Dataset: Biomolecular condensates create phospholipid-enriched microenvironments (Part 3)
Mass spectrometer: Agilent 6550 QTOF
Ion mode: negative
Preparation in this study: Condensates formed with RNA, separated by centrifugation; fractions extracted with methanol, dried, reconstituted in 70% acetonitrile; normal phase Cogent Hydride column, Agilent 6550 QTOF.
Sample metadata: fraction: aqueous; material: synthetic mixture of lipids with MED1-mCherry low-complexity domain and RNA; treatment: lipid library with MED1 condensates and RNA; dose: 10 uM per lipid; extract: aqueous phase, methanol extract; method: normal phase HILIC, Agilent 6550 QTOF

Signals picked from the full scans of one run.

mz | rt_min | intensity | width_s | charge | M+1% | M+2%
185.004 | 25.16 | 3.7e3 | 16 | - | - | -
470.984 | 25.19 | 4.2e3 | 10 | - | - | -
233.043 | 25.21 | 2.3e4 | 24 | - | - | -
157.124 | 25.21 | 1.7e4 | 37 | - | - | -
665.093 | 25.21 | 4.4e3 | 13 | - | - | -
234.044 | 25.23 | 7.4e3 | 20 | - | - | -
202.998 | 25.23 | 5.6e3 | 24 | - | - | -
254.002 | 25.23 | 3.5e3 | 5 | - | - | -
303.055 | 25.24 | 6.0e3 | 8 | - | - | -
741.004 | 25.24 | 4.4e3 | 12 | - | - | -
103.024 | 25.26 | 1.9e4 | 166 | - | - | -
107.018 | 25.26 | 5.6e3 | 23 | - | - | -
178.016 | 25.27 | 7.8e3 | 36 | - | - | -
289.021 | 25.27 | 4.1e3 | 8 | - | - | -
221.155 | 25.27 | 3.3e3 | 5 | - | - | -
816.916 | 25.29 | 5.0e3 | 6 | - | - | -
171.006 | 25.29 | 3.7e3 | 5 | - | - | -
436.979 | 25.31 | 1.8e4 | 20 | 1 | 38 | 37
419.030 | 25.31 | 1.4e4 | 96 | - | - | -
164.041 | 25.31 | 1.4e4 | 110 | - | - | -
440.992 | 25.31 | 7.9e3 | 27 | - | - | -
486.956 | 25.31 | 6.0e3 | 10 | - | - | -
243.991 | 25.31 | 4.1e3 | 4 | - | - | -
404.952 | 25.32 | 2.1e4 | 6 | - | - | -
142.976 | 25.32 | 2.0e4 | 5 | - | - | -
352.945 | 25.32 | 1.4e4 | 4 | - | - | -
381.012 | 25.32 | 1.3e4 | 7 | - | - | -
238.996 | 25.32 | 1.2e4 | 14 | - | - | -
434.948 | 25.32 | 6.8e3 | 6 | - | - | -
345.053 | 25.32 | 5.8e3 | 8 | - | - | -
734.997 | 25.32 | 5.8e3 | 4 | - | - | -
416.033 | 25.32 | 4.9e3 | 18 | - | - | -
280.986 | 25.32 | 4.8e3 | 22 | - | - | -
229.009 | 25.32 | 4.6e3 | 7 | - | - | -
42.002 | 25.34 | 2.0e4 | 182 | - | - | -
388.979 | 25.34 | 1.3e4 | 18 | - | - | -
117.056 | 25.34 | 1.2e4 | 71 | - | - | -
358.999 | 25.34 | 1.0e4 | 39 | - | - | -
697.040 | 25.34 | 1.0e4 | 8 | - | - | -
420.030 | 25.34 | 7.4e3 | 31 | - | - | -
756.978 | 25.34 | 5.5e3 | 7 | - | - | -
73.029 | 25.34 | 4.8e3 | 9 | - | - | -
163.040 | 25.36 | 1.6e4 | 164 | - | - | -
659.083 | 25.36 | 1.5e4 | 19 | - | - | -
162.043 | 25.36 | 1.1e4 | 88 | - | - | -
201.023 | 25.36 | 7.6e3 | 16 | - | - | -
673.099 | 25.36 | 7.2e3 | 7 | - | - | -
325.201 | 25.36 | 6.8e3 | 46 | - | - | -
719.023 | 25.36 | 6.5e3 | 10 | - | - | -
101.004 | 25.36 | 5.1e3 | 17 | - | - | -
118.035 | 25.36 | 4.8e3 | 24 | - | - | -
213.149 | 25.36 | 4.7e3 | 11 | - | - | -
351.021 | 25.37 | 2.9e4 | 40 | 1 | 19 | -
237.039 | 25.37 | 2.8e4 | 207 | - | - | -
681.066 | 25.37 | 1.3e4 | 8 | - | - | -
635.144 | 25.37 | 1.0e4 | 29 | - | - | -
177.055 | 25.37 | 4.8e3 | 11 | - | - | -
365.032 | 25.39 | 9.5e3 | 20 | - | - | -
359.016 | 25.39 | 8.2e3 | 10 | - | - | -
182.989 | 25.39 | 5.7e3 | 16 | - | - | -
423.005 | 25.39 | 5.0e3 | 20 | - | - | -
129.092 | 25.41 | 1.7e4 | 167 | - | - | -
269.007 | 25.41 | 7.7e3 | 10 | - | - | -
951.173 | 25.41 | 5.2e3 | 12 | - | - | -
301.010 | 25.41 | 5.1e3 | 12 | - | - | -
358.994 | 25.42 | 1.1e4 | 15 | - | - | -
348.057 | 25.42 | 9.8e3 | 50 | - | - | -
657.125 | 25.42 | 8.6e3 | 24 | - | - | -
146.989 | 25.42 | 7.5e3 | 43 | - | - | -
187.999 | 25.42 | 5.4e3 | 11 | - | - | -
643.110 | 25.44 | 2.4e4 | 81 | 1 | 29 | -
665.094 | 25.44 | 1.0e4 | 34 | - | - | -
354.031 | 25.46 | 1.5e4 | 139 | - | - | -
254.997 | 25.46 | 8.5e3 | 6 | - | - | -
321.006 | 25.46 | 6.9e3 | 36 | - | - | -
674.041 | 25.46 | 6.6e3 | 18 | - | - | -
128.997 | 25.46 | 5.9e3 | 15 | - | - | -
207.047 | 25.46 | 5.6e3 | 19 | - | - | -
349.002 | 25.47 | 6.9e3 | 8 | - | - | -
139.000 | 25.47 | 6.2e3 | 11 | - | - | -
332.040 | 25.49 | 1.5e4 | 100 | - | - | -
222.020 | 25.49 | 1.0e4 | 66 | - | - | -
319.063 | 25.49 | 6.2e3 | 11 | - | - | -
299.007 | 25.49 | 5.7e3 | 20 | - | - | -
367.007 | 25.51 | 9.2e3 | 35 | - | - | -
209.028 | 25.51 | 7.4e3 | 8 | - | - | -
172.029 | 25.51 | 7.0e3 | 48 | - | - | -
349.008 | 25.51 | 6.7e3 | 9 | - | - | -
203.033 | 25.51 | 6.5e3 | 13 | - | - | -
979.163 | 25.51 | 6.2e3 | 11 | - | - | -
249.028 | 25.51 | 5.6e3 | 9 | - | - | -
324.998 | 25.51 | 5.6e3 | 7 | - | - | -
174.953 | 25.51 | 5.3e3 | 7 | - | - | -
350.052 | 25.52 | 1.9e4 | 185 | - | - | -
158.940 | 25.52 | 1.3e4 | 150 | - | - | -
215.040 | 25.52 | 9.6e3 | 5 | - | - | -
366.014 | 25.52 | 8.4e3 | 47 | - | - | -
259.002 | 25.54 | 1.4e4 | 138 | - | - | -
458.990 | 25.54 | 6.4e3 | 42 | - | - | -
107.015 | 25.54 | 5.3e3 | 10 | - | - | -
